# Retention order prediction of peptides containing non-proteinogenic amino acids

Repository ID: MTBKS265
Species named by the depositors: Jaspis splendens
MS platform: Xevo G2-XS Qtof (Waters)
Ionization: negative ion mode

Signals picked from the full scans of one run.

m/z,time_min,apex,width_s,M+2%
261.854,13.09,3.1e2,2,-
263.865,13.10,6.5e2,3,-
304.871,13.10,2.8e2,1,-
453.785,13.10,2.5e2,1,-
91.008,13.10,3.5e2,1,-
297.828,13.10,2.7e2,2,-
187.938,13.11,3.6e2,1,-
278.851,13.11,3.1e2,1,-
453.799,13.11,3.1e2,2,-
173.866,13.11,2.5e2,1,-
116.937,13.11,2.5e2,1,-
136.911,13.11,3.0e2,1,-
307.865,13.11,4.7e2,1,-
342.827,13.11,3.7e2,2,-
225.901,13.11,2.9e2,1,-
217.860,13.12,4.2e2,1,-
469.787,13.12,2.6e2,1,-
352.865,13.12,5.8e2,1,-
336.859,13.12,2.9e2,1,-
262.857,13.12,4.8e2,2,-
157.929,13.12,3.4e2,1,-
101.944,13.13,6.3e2,1,-
263.867,13.13,5.6e2,3,-
136.905,13.14,2.6e2,1,-
137.902,13.14,3.1e2,1,-
303.861,13.14,3.0e2,1,-
207.833,13.14,2.7e2,4,-
190.935,13.14,3.8e2,1,-
187.936,13.14,3.5e2,1,-
125.871,13.15,3.9e2,1,-
205.840,13.15,2.5e2,2,-
173.871,13.15,3.4e2,3,-
127.870,13.15,2.8e2,1,-
469.782,13.15,2.6e2,1,-
424.795,13.16,2.6e2,1,-
135.905,13.16,2.6e2,1,-
180.900,13.16,3.1e2,1,-
498.778,13.16,2.8e2,0,-
336.851,13.17,2.6e2,1,-
303.866,13.17,4.1e2,1,-
498.788,13.17,3.6e2,1,-
239.904,13.17,2.6e2,2,-
117.928,13.17,2.5e2,1,-
218.865,13.17,2.5e2,1,-
453.786,13.17,3.1e2,2,-
342.823,13.18,3.8e2,1,-
225.901,13.18,2.8e2,1,-
469.786,13.18,4.8e2,1,-
187.940,13.18,4.6e2,1,-
136.910,13.18,3.7e2,3,-
309.861,13.18,2.5e2,1,-
263.863,13.18,4.6e2,1,-
117.931,13.19,3.0e2,3,-
125.875,13.19,3.9e2,3,-
498.788,13.19,3.2e2,0,-
91.009,13.19,4.0e2,1,-
303.860,13.19,2.4e2,1,-
217.863,13.19,4.7e2,2,-
262.860,13.20,4.6e2,2,-
342.830,13.20,2.4e2,2,-
239.901,13.20,2.4e2,2,-
135.901,13.20,3.6e2,1,-
101.947,13.20,2.5e2,1,-
145.938,13.20,4.0e2,1,-
239.907,13.21,2.8e2,1,-
453.796,13.21,2.9e2,1,-
215.870,13.21,2.5e2,1,-
101.944,13.22,5.0e2,1,-
207.931,13.22,5.1e2,1,-
187.940,13.22,3.9e2,1,-
274.860,13.22,3.6e2,0,-
102.955,13.22,4.7e2,1,-
127.869,13.22,3.0e2,1,-
136.906,13.23,2.5e2,1,-
135.899,13.23,3.4e2,1,-
469.787,13.23,4.0e2,1,-
125.880,13.23,3.0e2,1,-
218.867,13.24,3.1e2,1,-
145.944,13.24,2.9e2,1,-
125.872,13.24,4.4e2,2,-
173.869,13.24,2.6e2,1,-
239.902,13.24,3.2e2,1,-
342.836,13.24,2.9e2,1,-
262.857,13.25,4.5e2,1,-
135.906,13.25,3.0e2,1,-
297.825,13.25,2.7e2,1,-
136.914,13.25,2.4e2,1,-
498.792,13.25,2.4e2,1,-
231.932,13.26,4.8e2,1,-
225.899,13.26,3.5e2,1,-
350.858,13.26,2.9e2,1,-
207.840,13.26,2.5e2,1,-
263.868,13.26,6.4e2,1,-
217.864,13.26,3.7e2,1,-
297.828,13.26,3.4e2,2,-
453.788,13.26,3.6e2,1,-
190.936,13.26,3.5e2,0,-
127.874,13.26,2.6e2,1,-
101.941,13.27,6.3e2,2,-
420.790,13.27,3.3e2,1,-
262.860,13.27,4.1e2,1,-
498.786,13.27,3.7e2,3,-
136.913,13.27,3.2e2,1,-
217.873,13.27,2.9e2,1,-
187.941,13.28,3.2e2,1,-
336.855,13.28,2.9e2,2,-
135.902,13.28,3.4e2,1,-
239.907,13.28,3.1e2,1,-
91.006,13.28,4.5e2,1,-
207.928,13.28,4.2e2,1,-
297.821,13.28,2.8e2,1,-
262.855,13.29,4.2e2,2,-
217.861,13.29,5.2e2,1,-
207.835,13.29,2.8e2,3,-
278.855,13.29,2.6e2,1,-
263.873,13.30,3.3e2,1,-
117.934,13.30,2.6e2,1,-
453.788,13.30,2.9e2,2,-
135.900,13.31,2.9e2,1,-
127.869,13.31,2.9e2,1,-
207.931,13.31,5.8e2,1,-
420.792,13.31,2.4e2,1,-
136.909,13.32,3.1e2,2,-
297.829,13.32,2.9e2,1,-
262.859,13.32,3.5e2,4,-
125.875,13.32,3.6e2,1,-
207.834,13.32,2.4e2,1,-
217.865,13.32,4.0e2,1,-
135.903,13.32,2.9e2,1,-
352.862,13.33,6.0e2,1,-
225.900,13.33,2.7e2,1,-
101.941,13.33,5.7e2,2,-
135.900,13.33,4.2e2,0,-
469.783,13.33,2.7e2,2,-
498.782,13.33,3.3e2,1,-
190.934,13.34,3.5e2,1,-
187.943,13.34,2.5e2,2,-
263.870,13.34,4.1e2,1,-
117.928,13.34,2.5e2,2,-
180.901,13.34,2.6e2,1,-
231.928,13.35,2.5e2,3,-
102.945,13.36,5.2e2,1,-
217.856,13.36,2.7e2,2,-
207.832,13.36,3.0e2,2,-
125.873,13.37,4.2e2,1,-
262.864,13.37,3.7e2,1,-
352.856,13.37,5.6e2,4,-
453.782,13.37,2.4e2,2,-
262.858,13.37,3.3e2,1,-
297.830,13.37,3.0e2,1,-
136.908,13.38,3.7e2,0,-
207.838,13.38,3.5e2,1,-
161.853,13.38,2.9e2,1,-
217.862,13.38,4.1e2,1,-
217.858,13.39,3.2e2,1,-
188.933,13.39,2.9e2,1,-
190.929,13.40,5.0e2,2,-
125.870,13.40,3.6e2,1,-
235.935,13.40,5.0e2,1,-
180.902,13.40,3.3e2,0,-
352.851,13.40,5.8e2,2,-
116.926,13.40,3.7e2,1,-
262.853,13.41,2.6e2,1,-
297.829,13.41,4.7e2,1,-
125.878,13.41,2.7e2,1,-
136.913,13.41,2.4e2,2,-
187.938,13.42,3.1e2,1,-
207.834,13.42,2.4e2,1,-
217.860,13.42,3.7e2,2,-
262.865,13.42,2.7e2,1,-
352.852,13.43,6.4e2,2,-
303.860,13.43,3.6e2,1,-
102.946,13.44,6.1e2,2,-
101.943,13.44,6.0e2,0,-
190.928,13.44,5.0e2,1,-
207.931,13.44,3.3e2,0,-
231.932,13.44,3.2e2,2,-
336.866,13.44,3.5e2,1,-
262.860,13.44,3.2e2,2,-
187.947,13.44,2.8e2,1,-
197.813,13.44,2.5e2,1,-
217.861,13.44,3.8e2,1,-
352.868,13.45,2.8e2,1,-
145.937,13.46,4.0e2,1,-
125.875,13.46,3.2e2,1,-
117.933,13.47,2.5e2,2,-
190.929,13.47,4.6e2,2,-
207.930,13.47,3.5e2,1,-
127.868,13.47,2.8e2,1,-
205.854,13.47,2.6e2,1,-
187.944,13.47,3.5e2,1,-
207.839,13.47,3.3e2,1,-
262.858,13.47,2.5e2,1,-
263.864,13.48,4.1e2,1,-
101.939,13.48,4.5e2,0,-
136.910,13.48,2.4e2,4,-
102.954,13.48,4.1e2,1,-
160.843,13.49,2.8e2,1,-
116.931,13.49,5.1e2,1,-
231.931,13.49,2.7e2,2,-
